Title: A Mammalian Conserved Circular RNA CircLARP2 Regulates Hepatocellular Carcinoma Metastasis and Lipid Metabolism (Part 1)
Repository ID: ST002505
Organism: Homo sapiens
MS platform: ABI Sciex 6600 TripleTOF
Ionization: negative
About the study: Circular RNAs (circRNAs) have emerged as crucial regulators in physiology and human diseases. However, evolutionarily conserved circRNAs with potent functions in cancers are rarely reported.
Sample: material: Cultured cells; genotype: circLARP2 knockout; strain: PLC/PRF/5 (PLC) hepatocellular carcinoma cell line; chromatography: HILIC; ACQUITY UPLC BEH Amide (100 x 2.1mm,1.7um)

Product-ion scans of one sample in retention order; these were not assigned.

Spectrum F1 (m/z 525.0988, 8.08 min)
304.0648 = 999
96.9619 = 749
272.0837 = 749
338.0498 = 749
86.0223 = 500
128.0325 = 500
220.0274 = 500
306.0478 = 500
306.0675 = 500
306.0847 = 500
371.0417 = 500
506.9052 = 500
515.1001 = 500
78.9589 = 250
128.0373 = 250
143.0440 = 250
175.0141 = 250
176.9284 = 250

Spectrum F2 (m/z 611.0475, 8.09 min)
306.0773 = 999
111.0221 = 343
272.0953 = 244
611.0428 = 243
254.9961 = 195
78.9551 = 147
176.9415 = 147
271.0579 = 147
304.0599 = 147
305.0089 = 147
323.0320 = 147
384.9767 = 147
254.0815 = 98
272.0582 = 98
272.9513 = 98
287.0029 = 98
305.0285 = 98
307.0860 = 98

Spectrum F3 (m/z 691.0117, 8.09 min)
691.0020 = 999
593.0325 = 424
384.9849 = 71
323.0244 = 69
636.0448 = 64
287.0148 = 48
111.0147 = 29
158.9282 = 29
305.0113 = 29
194.9491 = 19
272.9582 = 19
312.0056 = 19
366.9848 = 19
402.9843 = 19
480.9997 = 19
594.0115 = 19
594.0424 = 19
611.0428 = 19

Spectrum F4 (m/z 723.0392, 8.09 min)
723.0306 = 999
625.0645 = 424
691.0168 = 132
398.9973 = 80
305.0162 = 64
318.8584 = 64
384.9959 = 64
417.0162 = 64
611.0393 = 64
643.0558 = 64
690.9872 = 64
111.0221 = 48
593.0394 = 48
611.0011 = 48
626.0555 = 48
705.0085 = 48
96.9743 = 32
111.0132 = 32

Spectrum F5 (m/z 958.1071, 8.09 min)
958.1022 = 999
723.0381 = 52
860.1221 = 52
629.0405 = 41
691.0020 = 41
629.0828 = 31
860.1591 = 31
634.0760 = 21
940.0642 = 21
955.0818 = 21
158.9176 = 10
402.9730 = 10
416.9904 = 10
513.0165 = 10
578.9913 = 10
602.0178 = 10
611.0428 = 10
625.0399 = 10

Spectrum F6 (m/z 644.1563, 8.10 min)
606.0686 = 999
306.0748 = 591
644.1537 = 365
338.0576 = 360
524.1068 = 351
272.0907 = 277
384.9821 = 210
304.0575 = 150
482.1035 = 132
402.9956 = 119
362.0085 = 108
305.0948 = 80
607.0826 = 80
282.0352 = 80
254.0815 = 64
323.0219 = 64
323.0421 = 64
143.0508 = 48

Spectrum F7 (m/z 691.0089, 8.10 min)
691.0057 = 999
593.0359 = 284
384.9821 = 140
306.0748 = 59
606.0617 = 39
578.9812 = 31
272.9605 = 23
287.0101 = 23
305.0113 = 23
338.0446 = 23
366.9740 = 23
524.1068 = 23
644.1537 = 23
111.0147 = 15
111.0206 = 15
158.9229 = 15
272.0768 = 15
304.0599 = 15

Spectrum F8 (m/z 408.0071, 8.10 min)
128.0374 = 999
78.9627 = 400
96.9688 = 300
272.9492 = 300
127.0535 = 200
146.0410 = 200
158.9213 = 200
158.9301 = 200
199.0692 = 200
238.0789 = 200
41.9960 = 100
111.0103 = 100
132.0238 = 100
136.9611 = 100
138.9780 = 100
145.0629 = 100
169.0980 = 100
176.9304 = 100

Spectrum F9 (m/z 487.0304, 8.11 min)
78.9589 = 999
181.9673 = 750
158.9248 = 293
96.9730 = 266
147.9815 = 159
150.0415 = 159
199.0692 = 159
272.9631 = 106
316.0321 = 106
334.0395 = 106
344.0338 = 106
372.1417 = 106
388.9850 = 106
399.9946 = 106
128.0278 = 53
128.0374 = 53
134.0382 = 53
135.9582 = 53

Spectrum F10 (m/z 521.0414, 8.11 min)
158.9284 = 999
181.9673 = 999
290.9731 = 999
342.9948 = 999
345.0067 = 999
345.0171 = 999
78.9589 = 666
96.9675 = 666
143.0492 = 666
169.0578 = 666
176.9323 = 666
231.0612 = 666
265.0515 = 666
311.0337 = 666
389.0681 = 666
402.9846 = 666
503.0344 = 666
78.9539 = 333

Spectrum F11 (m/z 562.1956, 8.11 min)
562.2032 = 999
447.1844 = 450
518.1761 = 450
384.9687 = 360
544.1724 = 360
78.9602 = 270
96.9702 = 270
403.1511 = 270
446.1866 = 270
518.1602 = 270
185.0605 = 180
198.0871 = 180
323.0197 = 180
345.0171 = 180
384.1613 = 180
385.1396 = 180
402.9846 = 180
429.1697 = 180

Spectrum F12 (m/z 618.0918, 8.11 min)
618.0901 = 999
472.0375 = 581
176.9323 = 535
378.0006 = 260
402.9875 = 260
520.9049 = 195
520.9274 = 195
158.9266 = 130
305.0238 = 130
352.9601 = 130
392.0755 = 130
418.9873 = 130
429.0271 = 130
442.0912 = 130
454.0058 = 130
577.0054 = 130
248.9474 = 65
254.9828 = 65

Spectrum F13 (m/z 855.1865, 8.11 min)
855.1806 = 999
775.2311 = 351
776.2369 = 64
378.0006 = 43
520.9113 = 43
776.2643 = 43
158.9213 = 21
176.9323 = 21
393.9949 = 21
402.0036 = 21
403.0016 = 21
599.2014 = 21
618.0727 = 21
618.1146 = 21
852.4995 = 21

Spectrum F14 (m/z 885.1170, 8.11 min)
885.1098 = 999
426.0143 = 23
855.1806 = 23
407.9985 = 15
538.0374 = 15
556.0598 = 15
775.2311 = 15
798.0926 = 15
855.1518 = 15
882.3403 = 15
78.9577 = 8
469.7262 = 8
482.9528 = 8
482.9713 = 8
618.0867 = 8
750.0597 = 8
768.8438 = 8
775.2038 = 8

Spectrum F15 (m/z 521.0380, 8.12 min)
176.9435 = 999
402.9931 = 999
78.9589 = 666
96.9661 = 666
143.0458 = 666
175.0142 = 666
213.0493 = 666
231.0569 = 666
272.0955 = 666
304.0651 = 666
310.9073 = 666
311.0213 = 666
342.9895 = 666
345.0302 = 666
402.0008 = 666
423.0786 = 666
503.0375 = 666
128.0294 = 333

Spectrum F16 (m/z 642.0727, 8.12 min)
642.0697 = 999
111.0177 = 749
78.9627 = 500
134.0513 = 500
338.0475 = 500
384.9797 = 500
521.0588 = 500
522.0376 = 500
543.9200 = 500
78.9539 = 250
96.9716 = 250
150.0363 = 250
210.9951 = 250
238.8839 = 250
272.0793 = 250
272.9445 = 250
287.0222 = 250
305.0017 = 250

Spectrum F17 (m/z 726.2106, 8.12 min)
726.2084 = 999
708.2063 = 219
78.9577 = 87
339.0765 = 87
402.9875 = 87
425.0722 = 87
450.1071 = 87
628.0441 = 87
628.0793 = 87
176.9341 = 44
257.0806 = 44
544.0380 = 44
579.1507 = 44
597.1566 = 44
642.1160 = 44
682.2065 = 44

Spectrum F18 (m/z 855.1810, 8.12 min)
855.1929 = 999
775.2311 = 312
450.1160 = 67
402.9846 = 45
599.1876 = 45
659.0573 = 45
726.1895 = 45
726.2274 = 45
776.2369 = 45
175.0198 = 22
259.0399 = 22
402.9959 = 22
776.2017 = 22

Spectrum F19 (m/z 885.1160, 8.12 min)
885.1140 = 999
408.0155 = 26
426.0201 = 21
855.1559 = 15
538.0438 = 10
775.2311 = 10
798.0688 = 10
798.1124 = 10
855.1888 = 10
867.1178 = 10
882.3069 = 10
371.0474 = 5
402.0064 = 5
458.0747 = 5
482.9558 = 5
505.9822 = 5
556.0465 = 5
688.8287 = 5

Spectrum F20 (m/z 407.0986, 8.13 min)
96.9687 = 999
78.9601 = 675
145.0576 = 539
407.1044 = 539
127.0486 = 405
294.0464 = 405
210.9969 = 270
290.9128 = 270
59.0103 = 135
80.9629 = 135
96.0108 = 135
111.0191 = 135
112.0370 = 135
113.0357 = 135
115.0058 = 135
127.0581 = 135
128.0325 = 135
160.9201 = 135

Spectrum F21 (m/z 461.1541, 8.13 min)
128.0325 = 999
78.9613 = 636
185.0507 = 477
96.9715 = 318
185.0640 = 318
203.0658 = 318
210.9969 = 318
290.9584 = 318
302.0466 = 318
332.1004 = 318
363.0356 = 318
407.1016 = 318
443.1578 = 318
59.0103 = 159
141.0645 = 159
151.0274 = 159
158.9158 = 159
176.9320 = 159

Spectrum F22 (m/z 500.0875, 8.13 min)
455.0568 = 999
96.9673 = 799
158.9264 = 799
402.0144 = 599
402.9841 = 599
78.9626 = 400
309.0811 = 400
500.0883 = 400
96.9812 = 200
111.0176 = 200
176.9377 = 200
202.9277 = 200
216.9327 = 200
228.0146 = 200
243.0847 = 200
256.0854 = 200
272.0906 = 200
300.0353 = 200

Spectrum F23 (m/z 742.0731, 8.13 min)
620.0157 = 999
611.1363 = 178
435.1105 = 162
602.0002 = 139
611.1606 = 107
602.0278 = 98
408.0065 = 73
433.0904 = 65
306.0722 = 55
401.1330 = 55
383.1288 = 44
417.1050 = 44

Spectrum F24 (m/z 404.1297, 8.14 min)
158.9246 = 999
78.9601 = 637
111.0191 = 304
385.9807 = 193
112.0266 = 154
128.0372 = 142
272.9558 = 133
273.9596 = 123
306.0182 = 109
324.0277 = 93
146.0459 = 63
96.9660 = 55
160.9272 = 42

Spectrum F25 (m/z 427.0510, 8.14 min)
158.9246 = 999
78.9601 = 601
128.0341 = 198
135.0486 = 177
96.9729 = 154
134.0478 = 138
111.0176 = 117
306.0206 = 117
409.0005 = 117
329.0169 = 117
329.0347 = 117
112.0236 = 94
143.0440 = 94
175.0159 = 94
179.0447 = 94
272.0906 = 94
272.9581 = 94
273.9573 = 94

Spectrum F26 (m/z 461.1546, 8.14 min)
128.0325 = 999
78.9588 = 543
185.0526 = 416
158.9246 = 333
203.0638 = 250
314.1038 = 250
344.0282 = 250
344.0491 = 250
461.1589 = 250
150.0396 = 166
216.1056 = 166
272.9581 = 166
296.0884 = 166
323.0218 = 166
332.0979 = 166
425.1239 = 166
442.0226 = 166
443.1400 = 166

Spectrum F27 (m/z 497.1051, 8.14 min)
158.9299 = 999
272.0836 = 516
304.0598 = 432
114.0569 = 366
128.0388 = 293
160.9272 = 293
192.0348 = 293
197.0598 = 293
272.9627 = 293
386.9889 = 293
143.0440 = 220
176.9320 = 220
384.9847 = 220
405.0035 = 220
484.9521 = 220
78.9551 = 146
178.9338 = 146
215.0637 = 146

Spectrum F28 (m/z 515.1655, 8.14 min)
128.0325 = 999
239.0683 = 575
497.1452 = 173
158.9299 = 115
272.0859 = 115
304.0647 = 115
306.1042 = 115
350.1013 = 115
386.1298 = 115
78.9588 = 58
96.9673 = 58
143.0473 = 58
192.0406 = 58
215.0617 = 58
231.0460 = 58
240.0600 = 58
255.0723 = 58
257.0690 = 58

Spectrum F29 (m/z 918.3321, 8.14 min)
918.3183 = 999
620.0227 = 51
402.9813 = 25
408.0008 = 25
408.0263 = 25
487.9769 = 25
915.4335 = 25
305.0186 = 13
338.8820 = 13
602.0037 = 13
619.9807 = 13
742.2136 = 13
746.2999 = 13
843.2802 = 13
915.7312 = 13

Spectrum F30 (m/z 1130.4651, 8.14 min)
1130.4666 = 999
918.3225 = 110
918.2970 = 64
918.3737 = 48
620.0122 = 32
919.2894 = 32
919.3448 = 32
1126.9071 = 32
742.1982 = 16
918.4034 = 16
919.3192 = 16
919.3618 = 16
1126.8600 = 16

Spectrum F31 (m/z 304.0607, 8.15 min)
128.0357 = 999
78.9589 = 500
113.0373 = 500
145.0966 = 500

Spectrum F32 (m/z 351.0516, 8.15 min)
85.0308 = 999
78.9576 = 799
128.0326 = 599
134.0252 = 599
86.0275 = 400
96.9730 = 400
111.0073 = 400
158.9247 = 400
168.0417 = 400
221.0562 = 400
59.0136 = 200
62.9613 = 200
129.0138 = 200
135.0307 = 200
143.0424 = 200
153.0668 = 200
154.9834 = 200
167.0795 = 200

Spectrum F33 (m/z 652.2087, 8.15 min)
652.2138 = 999
408.0125 = 225
620.0162 = 225
572.1517 = 180
634.1824 = 180
128.0341 = 135
175.0216 = 135
275.0959 = 135
505.1510 = 135
540.0532 = 135
619.9847 = 135
257.0714 = 90
272.9606 = 90
323.0220 = 90
328.0417 = 90
396.1060 = 90
404.1248 = 90
426.0170 = 90

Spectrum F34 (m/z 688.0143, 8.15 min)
504.9363 = 999
652.2030 = 228
402.9901 = 182
406.9658 = 182
404.9925 = 137
484.9494 = 137
688.0173 = 137
403.9921 = 91
482.9556 = 91
652.0416 = 91
652.2281 = 91
128.0389 = 46
239.0554 = 46
272.0861 = 46
361.9952 = 46
403.9695 = 46
405.7025 = 46
427.0182 = 46

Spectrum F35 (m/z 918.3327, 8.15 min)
918.3445 = 999
504.9363 = 56
901.2981 = 37
407.0905 = 19
504.9679 = 19
505.1384 = 19

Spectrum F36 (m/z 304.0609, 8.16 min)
128.0389 = 999
42.0024 = 500
97.0422 = 500

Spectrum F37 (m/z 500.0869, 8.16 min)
402.9844 = 999
455.0541 = 999
96.9660 = 749
138.9812 = 749
221.0625 = 749
78.9601 = 500
158.9247 = 500
298.8611 = 500
316.8744 = 500
402.0119 = 500
403.0042 = 500
479.1464 = 500
100.0002 = 250
128.0294 = 250
171.0845 = 250
176.9340 = 250
263.0649 = 250
290.9658 = 250

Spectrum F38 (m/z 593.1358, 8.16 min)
272.0861 = 999
304.0526 = 599
306.0749 = 599
338.0447 = 599
96.9647 = 400
105.9961 = 400
176.9397 = 400
254.0681 = 400
305.0630 = 400
335.0005 = 400
402.9901 = 400
128.0389 = 200
160.0000 = 200
166.9651 = 200
175.0086 = 200
197.0521 = 200
210.0837 = 200
226.0775 = 200

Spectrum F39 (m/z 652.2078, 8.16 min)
652.2102 = 999
634.1859 = 194
572.1685 = 155
275.0889 = 116
523.1680 = 116
572.1382 = 116
128.0373 = 78
257.0782 = 78
306.0774 = 78
404.1305 = 78
523.1456 = 78
634.2072 = 78
96.9633 = 39
254.0659 = 39
282.0376 = 39
323.0069 = 39
334.9928 = 39
347.0662 = 39

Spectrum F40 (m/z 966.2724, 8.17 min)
966.2705 = 999
402.9872 = 53
686.0284 = 32
482.9649 = 26
749.2168 = 26
362.0032 = 19
707.2154 = 19
767.2274 = 19
767.2664 = 19
158.9247 = 13
179.0543 = 13
485.1536 = 13
665.2036 = 13
686.0027 = 13
749.2514 = 13
948.2593 = 13
78.9614 = 6
323.0927 = 6

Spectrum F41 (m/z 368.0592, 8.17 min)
128.0341 = 999
171.0734 = 635
74.0048 = 455
86.0223 = 364
151.9840 = 364
78.9626 = 273
114.0540 = 273
127.0899 = 273
143.0441 = 273
169.0651 = 273
64.9525 = 182
96.9730 = 182
120.0061 = 182
134.0284 = 182
229.0747 = 182
249.0582 = 182
82.0285 = 91
82.0361 = 91

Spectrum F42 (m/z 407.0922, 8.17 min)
78.9601 = 999
96.9674 = 810
294.0466 = 411
407.0905 = 411
74.0109 = 274
86.0275 = 274
120.0138 = 274
128.0278 = 274
151.9823 = 274
166.9687 = 274
166.9778 = 274
171.0716 = 274
179.0449 = 274
210.9930 = 274
294.0635 = 274
41.9987 = 137
59.0169 = 137
80.9629 = 137

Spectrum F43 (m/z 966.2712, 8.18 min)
966.2661 = 999
402.9957 = 55
767.2546 = 36
606.0653 = 34
686.0394 = 26
707.2228 = 18
963.2285 = 18
665.2217 = 14
707.2602 = 14
948.2289 = 14
606.0446 = 13
305.0163 = 9
361.9952 = 9
384.9685 = 9
482.9432 = 9
686.0026 = 9
749.2514 = 9
768.2747 = 9

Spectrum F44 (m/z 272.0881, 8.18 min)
78.9589 = 999
96.9674 = 882

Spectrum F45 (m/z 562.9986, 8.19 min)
402.9957 = 999
323.0270 = 256
158.9336 = 229
384.9740 = 229
176.9322 = 137
78.9601 = 92
96.9702 = 92
111.0177 = 92
194.9668 = 92
238.9902 = 92
241.0103 = 92
272.9467 = 92
305.0139 = 92
308.0644 = 92
385.9782 = 92
386.9809 = 92
403.9864 = 92
404.0033 = 92

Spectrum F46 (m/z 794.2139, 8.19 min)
611.1472 = 999
306.0724 = 237
612.1376 = 83
633.1141 = 50

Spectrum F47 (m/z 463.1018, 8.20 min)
96.9688 = 999
78.9576 = 145
280.0259 = 58
345.0117 = 58

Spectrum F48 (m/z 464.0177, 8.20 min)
96.9674 = 999
78.9601 = 410
343.0049 = 247
311.0211 = 185
345.0247 = 185
166.9705 = 123
376.9875 = 123
100.0002 = 62
112.0371 = 62
128.0294 = 62
151.9805 = 62
160.0107 = 62
190.0210 = 62
209.0157 = 62
213.0410 = 62
245.0320 = 62
280.0259 = 62
293.0114 = 62

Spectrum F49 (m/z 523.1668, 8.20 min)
128.0325 = 999
275.0935 = 386
523.1679 = 385
304.0551 = 309
96.9715 = 232
280.0424 = 232
505.1351 = 232
505.1573 = 232
96.9577 = 155
143.0407 = 155
146.0426 = 155
239.0684 = 155
247.0774 = 155
257.0759 = 155
272.0838 = 155
394.1285 = 155
424.9821 = 155
425.0662 = 155

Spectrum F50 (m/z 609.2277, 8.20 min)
96.9674 = 999
194.9491 = 999
304.0673 = 999
426.0227 = 999
168.0416 = 666
253.0522 = 666
254.0748 = 666
271.0464 = 666
305.0433 = 666
306.0822 = 666
426.0111 = 666
78.9564 = 333
122.9828 = 333
176.9359 = 333
182.0582 = 333
225.0455 = 333
242.0694 = 333
243.0367 = 333

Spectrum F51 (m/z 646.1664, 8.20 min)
280.0377 = 999
96.9715 = 681
78.9576 = 61
279.1683 = 61
323.0245 = 61

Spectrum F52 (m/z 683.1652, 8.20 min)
280.0330 = 999
96.9702 = 874
261.1290 = 524
376.0768 = 524
306.0699 = 350
344.1040 = 350
376.0659 = 350
378.0823 = 350
378.1123 = 350
401.1361 = 350
402.9872 = 350
410.0556 = 350
410.0727 = 350
435.1195 = 350
554.0963 = 350
605.2941 = 350
78.9589 = 175
269.0767 = 175

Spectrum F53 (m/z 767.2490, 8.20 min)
707.2190 = 999
323.0927 = 334
620.0126 = 334
665.2071 = 334
749.2590 = 334
179.0542 = 250
341.1000 = 250
545.1558 = 250
263.0785 = 167
399.9915 = 167
467.1409 = 167
535.0914 = 167
683.1717 = 167
749.2013 = 167
767.2584 = 167
161.0343 = 83
216.9162 = 83
221.0624 = 83

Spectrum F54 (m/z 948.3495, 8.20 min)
766.1184 = 999
766.1417 = 999
565.0450 = 666
583.0660 = 666
707.2115 = 666
748.1132 = 666
826.2906 = 666
930.3358 = 666
930.3616 = 666
945.3536 = 666
179.0505 = 333
400.0027 = 333
402.9872 = 333
583.0253 = 333
611.1193 = 333
748.1324 = 333
826.2260 = 333
826.2583 = 333

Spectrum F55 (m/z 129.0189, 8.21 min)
78.9539 = 999

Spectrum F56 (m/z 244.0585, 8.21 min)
78.9576 = 999
60.9912 = 593
95.9627 = 532
96.9674 = 343
123.9931 = 101
61.0198 = 98
152.0134 = 79
122.9844 = 53

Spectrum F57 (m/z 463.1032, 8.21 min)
96.9688 = 999
78.9589 = 72
280.0306 = 54
171.0752 = 40
444.9494 = 40

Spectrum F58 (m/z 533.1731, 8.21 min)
533.1754 = 999
239.0662 = 513
404.1360 = 426
128.0357 = 413
96.9715 = 320
386.1134 = 320
257.0623 = 192
257.0849 = 192
515.1735 = 192
78.9601 = 128
146.0477 = 128
275.0889 = 128
275.1029 = 128
368.1000 = 128
168.0471 = 64
213.0902 = 64
275.0679 = 64
280.0259 = 64

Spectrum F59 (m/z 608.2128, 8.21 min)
168.0416 = 999
242.0804 = 717
386.9919 = 375
96.9688 = 152
59.0104 = 114
194.9354 = 114
280.0259 = 114
282.0376 = 114
304.0624 = 114
404.9896 = 114
426.0285 = 114
59.0179 = 76
78.9551 = 76
176.9247 = 76
274.9561 = 76
280.0424 = 76
306.0429 = 76
306.0822 = 76

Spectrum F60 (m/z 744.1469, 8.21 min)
194.9452 = 999
280.0400 = 404
378.0112 = 141
176.9321 = 137
96.9702 = 112
